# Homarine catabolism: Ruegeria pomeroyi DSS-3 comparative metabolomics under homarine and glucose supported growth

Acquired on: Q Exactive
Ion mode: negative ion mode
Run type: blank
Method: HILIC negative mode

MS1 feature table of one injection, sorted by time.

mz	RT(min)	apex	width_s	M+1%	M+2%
98.0347	6.07	5.8e4	8	-	-
184.0620	6.07	5.6e4	7	-	-
160.0506	6.07	5.2e4	8	-	-
123.0665	6.07	5.0e4	9	-	-
225.0888	6.07	5.0e4	13	-	-
201.0773	6.07	4.9e4	7	-	-
164.0819	6.07	4.6e4	10	-	-
137.0458	6.07	4.5e4	7	-	-
94.0286	6.07	4.5e4	31	-	-
132.0192	6.07	4.3e4	6	-	-
110.0235	6.07	3.9e4	8	-	-
72.9918	6.07	3.7e4	17	-	-
85.9983	6.07	3.5e4	8	-	-
133.0396	6.07	3.4e4	18	-	-
149.0822	6.07	3.4e4	6	-	-
115.0138	6.07	3.3e4	8	-	-
92.0322	6.10	3.8e4	14	-	-
140.9852	6.12	1.2e5	31	-	-
258.9210	6.13	3.8e4	114	-	-
294.1792	6.13	3.5e4	13	-	-
135.9699	6.13	3.5e4	27	-	-
219.0437	6.15	3.5e4	19	-	-
61.0163	6.18	1.0e5	4	-	-
87.0187	6.19	3.5e4	9	-	-
61.0049	6.21	3.5e4	10	-	-
135.0553	6.22	3.8e4	7	-	-
204.0886	6.22	3.3e4	18	-	-
203.0931	6.22	3.3e4	10	-	-
89.0132	6.24	3.7e4	10	-	-
138.0298	6.24	3.2e4	12	-	-
76.9867	6.25	1.0e5	13	-	-
156.9955	6.27	1.1e5	7	-	-
61.0027	6.29	8.0e4	8	-	-
206.0464	6.30	4.4e4	90	-	-
115.0025	6.30	3.9e4	36	-	-
61.0163	6.32	8.4e4	10	-	-
265.1573	6.32	4.4e4	38	-	-
123.0665	6.37	9.2e4	10	-	-
161.0460	6.37	8.8e4	6	-	-
161.0824	6.37	7.9e4	11	-	-
